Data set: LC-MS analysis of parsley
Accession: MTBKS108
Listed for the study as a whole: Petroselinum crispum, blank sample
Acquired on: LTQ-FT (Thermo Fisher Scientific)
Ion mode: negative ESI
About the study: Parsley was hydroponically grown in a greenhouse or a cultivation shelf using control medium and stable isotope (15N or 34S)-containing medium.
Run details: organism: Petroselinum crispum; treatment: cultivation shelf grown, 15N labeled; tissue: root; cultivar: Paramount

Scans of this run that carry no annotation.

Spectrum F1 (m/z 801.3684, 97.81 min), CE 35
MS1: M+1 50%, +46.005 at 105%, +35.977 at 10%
(269.060, 1.000)
(270.150, 0.227)
(443.215, 0.052)
(545.376, 0.206)
(563.404, 0.215)
(564.225, 0.067)
(669.443, 0.283)
(670.545, 0.125)

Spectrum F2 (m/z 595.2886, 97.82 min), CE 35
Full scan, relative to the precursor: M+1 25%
(241.092, 0.601)
(279.271, 0.189)
(315.181, 1.000)
(527.070, 0.187)
(531.280, 0.282)
(533.600, 0.132)
(541.120, 0.212)
(550.510, 0.169)
(577.528, 0.346)
(580.516, 0.144)

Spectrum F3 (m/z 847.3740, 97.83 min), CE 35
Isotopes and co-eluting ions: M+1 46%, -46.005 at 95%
(516.922, 0.272)
(633.392, 0.728)
(712.009, 0.283)
(763.737, 1.000)
(767.740, 0.249)
(802.730, 0.299)
(803.678, 0.667)
(806.415, 0.268)
(829.640, 0.447)
(830.265, 0.379)

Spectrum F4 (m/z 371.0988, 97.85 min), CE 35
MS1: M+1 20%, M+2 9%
(112.908, 1.000)
(113.932, 0.089)
(206.950, 0.060)
(218.008, 0.065)
(326.396, 0.057)
(327.262, 0.084)
(328.003, 0.093)
(354.291, 0.474)
(355.378, 0.209)

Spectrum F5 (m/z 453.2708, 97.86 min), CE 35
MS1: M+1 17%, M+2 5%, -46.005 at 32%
(408.396, 1.000)
(436.113, 0.041)

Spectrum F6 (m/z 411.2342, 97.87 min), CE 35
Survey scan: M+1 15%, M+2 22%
(228.992, 0.070)
(339.383, 1.000)
(353.298, 0.076)
(357.310, 0.174)
(365.167, 0.135)
(367.211, 0.393)
(391.470, 0.143)
(392.454, 0.268)
(393.346, 0.195)
(395.366, 0.237)

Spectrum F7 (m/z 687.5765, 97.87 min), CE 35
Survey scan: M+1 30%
(279.268, 0.155)
(280.298, 0.214)
(487.145, 0.108)
(575.327, 0.053)
(603.069, 0.102)
(626.437, 0.108)
(639.158, 0.145)
(641.763, 1.000)
(643.347, 0.141)
(669.450, 0.281)

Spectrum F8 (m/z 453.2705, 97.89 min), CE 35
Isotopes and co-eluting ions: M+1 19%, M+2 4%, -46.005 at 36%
(407.413, 0.107)
(408.457, 1.000)
(436.076, 0.049)

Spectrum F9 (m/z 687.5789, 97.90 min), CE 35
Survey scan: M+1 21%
(256.082, 0.059)
(267.116, 0.074)
(279.285, 0.128)
(463.374, 0.047)
(641.708, 1.000)
(642.822, 0.104)
(643.482, 0.044)
(669.531, 0.168)
(671.375, 0.045)
(672.219, 0.051)

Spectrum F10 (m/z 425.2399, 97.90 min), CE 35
(229.025, 0.131)
(334.831, 0.093)
(341.197, 0.239)
(353.347, 0.223)
(355.783, 0.077)
(363.325, 0.185)
(379.345, 0.441)
(381.237, 0.137)
(389.325, 0.140)
(407.290, 1.000)

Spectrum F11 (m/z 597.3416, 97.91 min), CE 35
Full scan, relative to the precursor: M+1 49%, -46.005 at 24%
(249.044, 0.080)
(325.063, 0.082)
(421.499, 0.051)
(510.924, 0.054)
(529.182, 0.067)
(533.381, 0.068)
(551.267, 0.120)
(561.671, 0.068)
(579.441, 1.000)

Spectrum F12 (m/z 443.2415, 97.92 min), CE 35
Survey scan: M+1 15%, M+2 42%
(355.372, 0.166)
(371.004, 0.114)
(376.910, 0.115)
(381.081, 1.000)
(382.894, 0.163)
(389.336, 0.120)
(401.226, 0.250)
(417.029, 0.100)
(426.761, 0.228)
(427.498, 0.233)

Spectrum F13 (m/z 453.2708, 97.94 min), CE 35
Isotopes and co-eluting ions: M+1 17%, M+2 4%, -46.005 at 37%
(407.345, 1.000)
(435.166, 0.047)

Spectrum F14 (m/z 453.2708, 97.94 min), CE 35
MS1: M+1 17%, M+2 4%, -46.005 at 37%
(408.402, 1.000)
(436.104, 0.068)

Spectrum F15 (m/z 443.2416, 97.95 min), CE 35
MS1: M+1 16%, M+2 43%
(248.060, 0.115)
(330.275, 0.055)
(340.827, 0.064)
(355.370, 0.121)
(357.150, 0.086)
(381.071, 1.000)
(388.411, 0.131)
(398.768, 0.062)
(401.400, 0.130)
(427.449, 0.326)

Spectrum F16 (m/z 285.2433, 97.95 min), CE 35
(239.225, 0.085)
(249.163, 0.043)
(267.081, 1.000)
(268.126, 0.115)

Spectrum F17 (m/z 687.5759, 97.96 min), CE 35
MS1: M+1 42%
(280.202, 0.055)
(423.432, 0.070)
(559.383, 0.055)
(599.328, 0.049)
(641.815, 1.000)
(643.254, 0.124)
(667.327, 0.062)
(669.335, 0.111)
(670.257, 0.067)
(671.298, 0.060)

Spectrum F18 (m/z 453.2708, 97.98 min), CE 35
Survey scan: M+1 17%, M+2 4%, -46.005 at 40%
(407.332, 1.000)
(435.130, 0.044)

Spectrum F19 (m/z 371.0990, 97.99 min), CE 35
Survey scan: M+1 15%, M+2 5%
(112.918, 1.000)
(327.138, 0.049)
(353.065, 0.671)
(355.241, 0.062)

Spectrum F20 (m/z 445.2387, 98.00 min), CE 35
(316.874, 0.107)
(361.039, 0.080)
(371.145, 0.088)
(381.150, 1.000)
(388.350, 0.259)
(391.310, 0.131)
(399.146, 0.092)
(401.142, 0.115)
(427.167, 0.172)
(436.327, 0.195)

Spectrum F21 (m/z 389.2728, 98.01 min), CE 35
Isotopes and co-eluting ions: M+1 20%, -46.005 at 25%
(371.359, 1.000)
(372.269, 0.113)
(373.390, 0.109)

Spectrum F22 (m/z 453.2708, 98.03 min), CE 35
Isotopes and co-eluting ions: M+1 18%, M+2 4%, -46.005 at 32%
(407.370, 1.000)
(435.043, 0.055)

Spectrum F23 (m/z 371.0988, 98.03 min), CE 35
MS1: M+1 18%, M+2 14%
(112.896, 1.000)
(188.934, 0.080)
(209.112, 0.068)
(291.353, 0.042)
(327.194, 0.162)
(343.210, 0.041)
(352.373, 0.073)
(353.150, 0.909)
(355.188, 0.148)

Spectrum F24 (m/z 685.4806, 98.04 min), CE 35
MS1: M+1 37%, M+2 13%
(279.348, 1.000)
(423.265, 0.147)
(625.479, 0.060)
(667.751, 0.099)
(668.492, 0.047)

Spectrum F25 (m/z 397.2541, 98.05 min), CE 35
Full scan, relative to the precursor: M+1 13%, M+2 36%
(237.070, 0.073)
(253.027, 0.086)
(276.905, 0.076)
(309.242, 0.058)
(325.380, 0.691)
(339.229, 0.093)
(343.351, 1.000)
(351.393, 0.087)
(353.327, 0.332)
(379.048, 0.550)

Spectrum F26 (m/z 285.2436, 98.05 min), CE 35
(239.259, 0.079)
(241.167, 0.065)
(267.069, 1.000)
(268.070, 0.184)

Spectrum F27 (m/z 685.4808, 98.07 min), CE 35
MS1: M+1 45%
(255.258, 0.317)
(279.316, 1.000)
(423.423, 0.148)
(601.381, 0.044)

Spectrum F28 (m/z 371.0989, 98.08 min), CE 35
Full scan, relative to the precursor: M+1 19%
(112.891, 0.616)
(207.103, 0.087)
(209.053, 0.048)
(217.131, 0.048)
(255.224, 0.051)
(327.262, 0.111)
(343.335, 0.049)
(353.189, 1.000)
(355.344, 0.059)
(356.430, 0.047)

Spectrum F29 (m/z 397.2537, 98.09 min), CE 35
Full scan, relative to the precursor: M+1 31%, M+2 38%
(130.989, 0.135)
(242.258, 0.143)
(278.955, 0.254)
(325.311, 1.000)
(341.203, 0.155)
(353.126, 0.634)
(354.178, 0.298)
(377.094, 0.361)
(379.222, 0.911)
(380.167, 0.451)

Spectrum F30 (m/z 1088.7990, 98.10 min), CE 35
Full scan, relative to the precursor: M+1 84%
(383.326, 0.109)
(742.168, 0.239)
(759.877, 0.377)
(906.590, 0.147)
(996.008, 0.102)
(1043.574, 1.000)
(1053.261, 0.091)
(1059.316, 0.091)
(1068.935, 0.209)
(1071.636, 0.671)

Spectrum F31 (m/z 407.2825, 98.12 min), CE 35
(389.351, 1.000)

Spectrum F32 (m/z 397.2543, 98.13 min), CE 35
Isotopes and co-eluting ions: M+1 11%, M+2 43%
(312.377, 0.172)
(325.394, 0.955)
(331.305, 0.149)
(337.243, 0.111)
(343.359, 0.982)
(353.414, 0.605)
(360.864, 0.185)
(377.128, 0.183)
(379.249, 1.000)
(388.892, 0.178)

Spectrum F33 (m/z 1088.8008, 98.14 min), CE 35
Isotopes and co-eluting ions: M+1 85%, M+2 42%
(505.363, 0.155)
(628.809, 0.225)
(712.489, 0.533)
(713.626, 0.514)
(758.185, 0.314)
(759.725, 0.289)
(836.688, 0.085)
(1043.326, 0.457)
(1059.469, 0.168)
(1071.075, 1.000)

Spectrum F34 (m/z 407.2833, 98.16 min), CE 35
(389.383, 1.000)

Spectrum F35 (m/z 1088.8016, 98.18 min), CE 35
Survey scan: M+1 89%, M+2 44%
(625.102, 1.000)
(713.470, 0.510)
(758.428, 0.262)
(759.680, 0.215)
(790.760, 0.350)
(836.643, 0.695)
(837.865, 0.724)
(924.717, 0.209)
(1027.650, 0.248)
(1043.925, 0.744)

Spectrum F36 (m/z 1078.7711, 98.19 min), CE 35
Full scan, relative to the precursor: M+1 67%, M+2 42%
(748.601, 0.315)
(749.604, 0.203)
(750.725, 1.000)

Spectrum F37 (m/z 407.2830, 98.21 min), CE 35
(389.348, 1.000)

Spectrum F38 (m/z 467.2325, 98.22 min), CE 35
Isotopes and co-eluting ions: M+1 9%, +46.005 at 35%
(449.338, 1.000)
(450.328, 0.276)

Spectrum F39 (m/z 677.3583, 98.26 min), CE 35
(401.458, 0.283)
(439.500, 1.000)
(465.349, 0.292)
(479.415, 0.518)
(481.520, 0.265)
(595.327, 0.217)
(631.397, 0.328)
(633.531, 0.925)
(641.668, 0.355)
(659.514, 0.584)

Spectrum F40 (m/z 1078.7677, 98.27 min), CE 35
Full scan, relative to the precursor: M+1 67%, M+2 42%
(532.307, 0.046)
(722.557, 0.094)
(748.469, 0.332)
(749.664, 0.447)
(750.494, 1.000)
(766.752, 0.044)
(990.427, 0.042)
(1035.488, 0.042)

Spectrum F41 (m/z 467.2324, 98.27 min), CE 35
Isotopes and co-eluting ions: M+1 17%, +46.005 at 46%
(449.337, 1.000)
(450.405, 0.319)

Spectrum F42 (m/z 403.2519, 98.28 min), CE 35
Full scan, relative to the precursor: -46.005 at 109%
(193.173, 0.128)
(339.125, 0.096)
(357.057, 0.191)
(359.140, 0.281)
(367.070, 0.188)
(384.424, 0.125)
(385.331, 0.571)
(385.931, 0.207)
(387.421, 1.000)
(397.323, 0.126)

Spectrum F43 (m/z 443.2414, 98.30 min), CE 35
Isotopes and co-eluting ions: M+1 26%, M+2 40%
(277.228, 0.290)
(353.397, 0.311)
(381.200, 0.358)
(387.436, 1.000)
(388.345, 0.266)
(389.306, 0.302)
(396.671, 0.421)
(407.433, 0.800)
(424.945, 0.859)
(425.652, 0.572)

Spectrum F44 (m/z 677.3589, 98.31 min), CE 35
(425.160, 0.218)
(439.444, 1.000)
(465.476, 0.226)
(481.308, 0.302)
(605.441, 0.266)
(615.417, 0.319)
(631.290, 0.284)
(633.532, 0.657)
(658.498, 0.306)
(659.316, 0.367)

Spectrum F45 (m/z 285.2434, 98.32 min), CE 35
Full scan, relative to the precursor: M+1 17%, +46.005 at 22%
(239.236, 0.065)
(241.165, 0.081)
(267.157, 1.000)
(268.083, 0.126)
(269.025, 0.042)

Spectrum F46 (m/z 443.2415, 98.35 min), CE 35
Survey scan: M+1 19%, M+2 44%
(193.063, 0.106)
(293.140, 0.366)
(337.174, 0.217)
(353.230, 0.154)
(387.407, 1.000)
(397.013, 0.237)
(399.370, 0.518)
(407.156, 0.343)
(424.444, 0.135)
(425.246, 0.957)

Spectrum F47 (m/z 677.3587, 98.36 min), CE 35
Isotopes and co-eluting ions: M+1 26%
(427.355, 0.281)
(439.478, 0.851)
(463.381, 0.323)
(465.339, 0.912)
(479.412, 0.466)
(481.398, 0.392)
(589.595, 0.252)
(633.005, 0.440)
(633.645, 1.000)
(659.395, 0.634)

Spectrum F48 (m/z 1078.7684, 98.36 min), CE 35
(748.558, 0.183)
(749.624, 0.444)
(750.540, 1.000)
(1053.147, 0.060)
(1063.391, 0.046)

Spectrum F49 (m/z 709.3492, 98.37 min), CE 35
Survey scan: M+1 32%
(307.363, 0.130)
(387.362, 0.253)
(467.387, 0.134)
(515.471, 0.141)
(663.097, 0.140)
(665.156, 1.000)
(668.940, 0.151)
(677.663, 0.206)
(691.080, 0.572)
(691.690, 0.355)

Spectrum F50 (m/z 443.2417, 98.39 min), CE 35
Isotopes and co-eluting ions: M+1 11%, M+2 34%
(353.421, 0.644)
(357.295, 0.225)
(387.355, 0.711)
(388.403, 0.565)
(389.227, 0.301)
(397.230, 0.293)
(399.451, 0.555)
(407.260, 1.000)
(424.239, 0.387)
(425.240, 0.805)

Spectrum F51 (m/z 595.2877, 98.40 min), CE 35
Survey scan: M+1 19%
(222.923, 0.434)
(241.106, 0.354)
(279.253, 0.506)
(315.148, 1.000)
(531.135, 0.296)
(541.277, 0.156)
(550.174, 0.144)
(559.440, 0.117)
(577.399, 0.323)
(578.486, 0.146)

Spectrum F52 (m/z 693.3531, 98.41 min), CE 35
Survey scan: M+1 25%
(389.365, 0.270)
(465.528, 0.207)
(489.240, 0.958)
(499.605, 0.349)
(551.469, 0.144)
(579.330, 0.153)
(621.604, 0.157)
(631.292, 0.334)
(649.276, 0.337)
(675.418, 1.000)

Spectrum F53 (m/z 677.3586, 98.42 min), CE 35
(411.453, 0.284)
(439.449, 0.280)
(440.377, 0.708)
(465.401, 0.347)
(466.506, 0.283)
(482.471, 0.272)
(632.307, 0.529)
(634.377, 1.000)
(659.753, 0.326)
(660.595, 0.413)

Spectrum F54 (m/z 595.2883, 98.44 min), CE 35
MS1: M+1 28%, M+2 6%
(223.063, 0.146)
(241.119, 0.620)
(259.061, 0.125)
(315.160, 1.000)
(333.200, 0.167)
(440.531, 0.093)
(549.442, 0.113)
(551.487, 0.229)
(576.202, 0.239)
(577.901, 0.143)

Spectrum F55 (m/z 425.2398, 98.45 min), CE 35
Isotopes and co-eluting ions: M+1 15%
(257.158, 0.242)
(261.269, 0.161)
(335.248, 0.189)
(337.258, 0.186)
(341.176, 0.236)
(363.409, 0.156)
(368.374, 0.174)
(379.348, 0.516)
(397.236, 0.137)
(407.367, 1.000)

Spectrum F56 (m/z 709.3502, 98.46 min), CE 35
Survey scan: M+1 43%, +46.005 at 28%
(279.080, 0.304)
(378.170, 0.205)
(387.397, 0.615)
(563.627, 0.155)
(603.483, 0.155)
(621.819, 0.274)
(663.378, 0.279)
(665.161, 1.000)
(690.638, 0.413)
(692.370, 0.182)

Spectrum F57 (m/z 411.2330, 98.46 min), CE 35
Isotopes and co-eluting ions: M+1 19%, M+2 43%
(321.399, 0.092)
(339.279, 1.000)
(349.430, 0.092)
(357.179, 0.265)
(365.271, 0.403)
(367.247, 0.474)
(391.450, 0.309)
(392.398, 0.876)
(393.371, 0.980)
(395.197, 0.212)

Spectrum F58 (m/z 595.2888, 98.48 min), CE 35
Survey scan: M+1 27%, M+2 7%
(223.095, 0.430)
(241.085, 0.750)
(315.198, 1.000)
(507.375, 0.245)
(527.277, 0.290)
(531.230, 0.593)
(541.255, 0.478)
(549.051, 0.267)
(551.281, 0.234)
(577.722, 0.270)

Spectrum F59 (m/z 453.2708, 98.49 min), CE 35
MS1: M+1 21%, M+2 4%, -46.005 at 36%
(408.370, 1.000)
(435.954, 0.056)

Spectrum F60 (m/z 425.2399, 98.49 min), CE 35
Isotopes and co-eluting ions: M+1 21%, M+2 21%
(299.356, 0.082)
(303.365, 0.134)
(341.028, 0.165)
(353.299, 0.236)
(381.456, 0.222)
(389.338, 0.072)
(395.166, 0.101)
(399.141, 0.088)
(407.280, 1.000)
(408.133, 0.214)

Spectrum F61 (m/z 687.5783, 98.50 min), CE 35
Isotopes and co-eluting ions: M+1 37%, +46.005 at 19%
(429.456, 0.044)
(519.420, 0.045)
(603.273, 0.049)
(641.701, 1.000)
(643.394, 0.043)
(669.352, 0.095)
(670.493, 0.081)

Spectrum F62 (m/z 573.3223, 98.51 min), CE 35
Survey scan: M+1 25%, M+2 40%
(443.035, 0.163)
(519.555, 0.986)
(527.225, 0.064)
(529.087, 1.000)
(535.584, 0.050)
(558.187, 0.041)

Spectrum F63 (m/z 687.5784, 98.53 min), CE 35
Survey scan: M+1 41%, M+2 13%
(255.183, 0.151)
(376.833, 0.087)
(449.265, 0.062)
(519.031, 0.085)
(521.680, 0.071)
(629.620, 0.062)
(641.707, 1.000)
(642.941, 0.108)
(665.997, 0.076)
(669.338, 0.243)

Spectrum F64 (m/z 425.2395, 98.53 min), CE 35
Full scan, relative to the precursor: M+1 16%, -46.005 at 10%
(293.189, 0.120)
(294.001, 0.133)
(335.365, 0.206)
(341.066, 0.159)
(353.428, 0.368)
(379.360, 0.695)
(381.209, 0.252)
(389.087, 0.129)
(407.156, 1.000)
(408.148, 0.220)

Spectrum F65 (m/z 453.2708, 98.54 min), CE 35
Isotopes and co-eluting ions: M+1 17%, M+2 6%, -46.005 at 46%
(408.360, 1.000)
(435.974, 0.045)

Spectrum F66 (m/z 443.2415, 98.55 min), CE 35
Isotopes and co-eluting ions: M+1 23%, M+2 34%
(353.238, 0.103)
(381.093, 1.000)
(399.364, 0.121)
(400.472, 0.117)
(401.212, 0.270)
(407.412, 0.155)
(409.188, 0.161)
(411.240, 0.094)
(427.201, 0.317)
(439.353, 0.138)

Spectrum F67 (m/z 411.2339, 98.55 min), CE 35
(259.099, 0.163)
(285.150, 0.116)
(339.206, 1.000)
(349.176, 0.184)
(352.958, 0.151)
(357.425, 0.273)
(365.310, 0.319)
(367.240, 0.541)
(391.436, 0.123)
(393.404, 0.443)

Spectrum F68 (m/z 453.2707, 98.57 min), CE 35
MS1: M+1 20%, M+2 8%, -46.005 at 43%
(407.348, 1.000)
(435.075, 0.052)

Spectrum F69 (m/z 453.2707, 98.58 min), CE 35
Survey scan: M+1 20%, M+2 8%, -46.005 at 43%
(407.441, 0.201)
(408.461, 1.000)

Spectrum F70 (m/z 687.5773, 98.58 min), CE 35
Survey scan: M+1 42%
(311.345, 0.044)
(551.371, 0.044)
(566.609, 0.049)
(637.674, 0.057)
(641.625, 1.000)
(651.476, 0.108)
(669.264, 0.302)
(670.747, 0.056)

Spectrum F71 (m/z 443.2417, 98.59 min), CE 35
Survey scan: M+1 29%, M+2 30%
(323.326, 0.152)
(381.066, 1.000)
(388.361, 0.306)
(390.358, 0.149)
(399.076, 0.130)
(400.867, 0.207)
(401.494, 0.369)
(409.135, 0.176)
(409.773, 0.151)
(427.285, 0.525)

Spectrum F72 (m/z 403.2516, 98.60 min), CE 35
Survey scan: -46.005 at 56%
(149.098, 0.085)
(315.141, 0.085)
(316.905, 0.049)
(341.112, 0.044)
(357.214, 0.054)
(359.369, 0.171)
(384.963, 0.160)
(387.385, 1.000)

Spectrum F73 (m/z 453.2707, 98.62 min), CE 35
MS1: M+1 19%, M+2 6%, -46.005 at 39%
(407.366, 1.000)

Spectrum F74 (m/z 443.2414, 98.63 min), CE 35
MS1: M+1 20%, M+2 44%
(271.218, 0.086)
(353.257, 0.118)
(381.138, 1.000)
(387.414, 0.088)
(400.959, 0.168)
(407.891, 0.090)
(426.270, 0.047)
(427.508, 0.277)
(430.440, 0.042)
(439.408, 0.053)

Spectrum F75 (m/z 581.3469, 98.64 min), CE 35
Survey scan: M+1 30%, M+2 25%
(461.007, 0.954)
(517.566, 1.000)
(521.351, 0.210)
(527.395, 0.363)
(535.002, 0.387)
(535.835, 0.463)
(537.325, 0.227)
(539.743, 0.248)
(563.095, 0.943)
(564.891, 0.400)

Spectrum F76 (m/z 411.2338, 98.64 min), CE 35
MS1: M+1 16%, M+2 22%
(291.327, 0.120)
(339.355, 0.793)
(363.931, 0.207)
(365.404, 0.423)
(367.278, 0.283)
(390.364, 0.116)
(391.429, 0.202)
(392.349, 0.518)
(393.405, 1.000)
(395.207, 0.141)

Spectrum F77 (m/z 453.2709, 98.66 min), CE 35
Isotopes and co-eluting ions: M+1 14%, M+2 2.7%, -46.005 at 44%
(407.402, 1.000)
(435.012, 0.061)

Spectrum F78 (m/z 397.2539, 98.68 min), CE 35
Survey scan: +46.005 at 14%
(225.140, 0.074)
(325.388, 0.566)
(339.317, 0.201)
(343.335, 1.000)
(353.045, 0.170)
(360.983, 0.091)
(369.194, 0.086)
(377.210, 0.082)
(379.211, 0.812)
(380.194, 0.082)

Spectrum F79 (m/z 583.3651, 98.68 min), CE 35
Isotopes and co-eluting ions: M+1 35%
(309.283, 1.000)
(313.335, 0.713)
(365.282, 0.394)
(367.418, 0.657)
(441.398, 0.562)
(481.524, 0.769)
(494.693, 0.509)
(521.781, 0.432)
(537.532, 0.946)
(539.114, 0.519)

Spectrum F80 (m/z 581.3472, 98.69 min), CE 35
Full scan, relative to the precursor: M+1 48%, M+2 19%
(328.993, 0.223)
(401.212, 0.385)
(461.221, 0.598)
(517.407, 1.000)
(535.363, 0.230)
(537.416, 0.625)
(544.984, 0.281)
(563.209, 0.942)
(564.336, 0.418)
(565.126, 0.328)

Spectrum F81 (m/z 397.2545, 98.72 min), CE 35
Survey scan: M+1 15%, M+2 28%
(311.148, 0.088)
(315.121, 0.074)
(325.264, 0.363)
(339.298, 0.341)
(343.305, 1.000)
(353.083, 0.324)
(354.067, 0.098)
(359.111, 0.075)
(379.301, 0.985)
(380.220, 0.121)

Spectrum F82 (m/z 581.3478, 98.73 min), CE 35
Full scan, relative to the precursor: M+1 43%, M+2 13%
(381.170, 0.300)
(460.672, 0.393)
(461.331, 0.603)
(517.370, 0.311)
(527.384, 0.240)
(535.171, 0.306)
(537.596, 0.537)
(545.420, 0.197)
(563.214, 1.000)
(563.997, 0.503)

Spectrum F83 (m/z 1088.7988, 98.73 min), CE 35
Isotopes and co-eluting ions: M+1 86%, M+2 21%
(768.224, 0.558)
(788.363, 0.304)
(836.640, 0.290)
(945.487, 0.841)
(1043.018, 0.550)
(1043.637, 1.000)
(1044.374, 0.708)
(1045.637, 0.428)
(1058.877, 0.855)
(1072.058, 0.456)

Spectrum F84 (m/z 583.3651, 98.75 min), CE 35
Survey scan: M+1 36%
(294.350, 0.302)
(309.220, 0.270)
(473.394, 0.433)
(481.174, 0.358)
(519.477, 0.255)
(527.412, 0.365)
(539.400, 0.833)
(564.996, 1.000)
(565.718, 0.437)
(567.386, 0.338)

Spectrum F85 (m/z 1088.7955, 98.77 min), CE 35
(557.281, 0.113)
(642.066, 0.176)
(712.556, 0.186)
(758.458, 0.212)
(835.271, 0.172)
(997.862, 0.178)
(1043.049, 1.000)
(1043.802, 0.752)
(1045.641, 0.157)
(1071.964, 0.335)

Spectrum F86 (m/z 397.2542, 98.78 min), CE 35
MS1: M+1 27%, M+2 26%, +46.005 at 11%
(325.331, 0.503)
(333.668, 0.140)
(343.412, 1.000)
(351.132, 0.279)
(353.290, 0.359)
(359.323, 0.234)
(369.684, 0.144)
(377.323, 0.318)
(378.731, 0.251)
(379.333, 0.875)

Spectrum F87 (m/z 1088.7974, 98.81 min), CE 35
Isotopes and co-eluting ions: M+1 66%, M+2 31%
(713.428, 0.261)
(714.331, 0.121)
(758.240, 0.314)
(808.833, 0.249)
(835.828, 0.167)
(870.228, 0.151)
(901.796, 0.202)
(981.107, 0.234)
(1043.622, 1.000)
(1057.422, 0.480)

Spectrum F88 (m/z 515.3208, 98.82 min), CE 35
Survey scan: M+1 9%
(327.380, 0.199)
(335.971, 0.129)
(345.215, 0.120)
(357.233, 0.108)
(441.407, 0.231)
(453.038, 0.381)
(469.235, 0.164)
(471.372, 0.561)
(497.261, 1.000)
(509.430, 0.125)

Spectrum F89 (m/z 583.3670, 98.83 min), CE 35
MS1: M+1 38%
(297.247, 0.226)
(311.329, 0.219)
(441.160, 0.378)
(496.180, 0.322)
(509.462, 0.682)
(540.075, 1.000)
(553.462, 0.241)
(565.496, 0.675)
(566.592, 0.291)
(583.374, 0.360)

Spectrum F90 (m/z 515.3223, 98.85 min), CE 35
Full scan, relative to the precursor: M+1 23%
(333.309, 0.249)
(381.412, 0.156)
(443.658, 0.096)
(446.973, 0.088)
(453.910, 0.165)
(467.506, 0.190)
(469.477, 1.000)
(487.475, 0.086)
(497.323, 0.636)
(500.275, 0.091)

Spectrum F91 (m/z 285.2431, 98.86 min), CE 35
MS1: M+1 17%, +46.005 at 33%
(239.279, 0.067)
(241.076, 0.080)
(267.054, 1.000)
(268.149, 0.138)

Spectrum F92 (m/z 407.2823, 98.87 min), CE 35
(389.351, 1.000)

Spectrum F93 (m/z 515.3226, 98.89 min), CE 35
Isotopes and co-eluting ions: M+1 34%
(201.159, 0.216)
(217.083, 0.273)
(262.960, 0.262)
(344.091, 0.255)
(357.338, 0.514)
(393.750, 0.279)
(469.348, 0.361)
(470.938, 0.159)
(471.662, 1.000)
(497.287, 0.299)

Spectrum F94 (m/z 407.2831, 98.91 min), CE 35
(389.298, 1.000)

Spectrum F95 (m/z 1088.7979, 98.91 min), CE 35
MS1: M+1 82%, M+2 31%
(557.588, 0.103)
(694.694, 0.136)
(714.300, 0.105)
(758.317, 0.158)
(759.417, 0.371)
(1041.947, 0.085)
(1044.158, 1.000)
(1044.914, 0.554)
(1052.876, 0.205)
(1069.508, 0.122)

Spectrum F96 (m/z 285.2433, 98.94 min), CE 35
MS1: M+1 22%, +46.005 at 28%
(239.220, 0.065)
(267.064, 1.000)
(268.092, 0.137)

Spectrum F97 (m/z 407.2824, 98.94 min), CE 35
(389.375, 1.000)

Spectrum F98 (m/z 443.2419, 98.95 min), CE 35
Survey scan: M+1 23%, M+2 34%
(178.958, 0.105)
(293.024, 0.071)
(387.454, 1.000)
(388.843, 0.203)
(396.745, 0.080)
(399.198, 0.356)
(413.476, 0.066)
(415.394, 0.175)
(424.491, 0.119)
(425.473, 0.335)

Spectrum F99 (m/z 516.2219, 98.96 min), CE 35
(299.173, 0.099)
(468.168, 0.113)
(470.271, 1.000)
(472.047, 0.468)
(473.300, 0.244)
(475.667, 0.093)
(482.791, 0.115)
(489.836, 0.092)
(497.279, 0.299)
(498.660, 0.203)

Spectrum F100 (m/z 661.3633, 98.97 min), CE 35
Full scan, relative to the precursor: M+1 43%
(403.359, 0.089)
(405.226, 0.160)
(447.505, 0.214)
(449.173, 0.096)
(465.268, 0.185)
(513.603, 0.123)
(515.439, 0.165)
(599.409, 0.156)
(617.462, 1.000)
(643.602, 0.153)
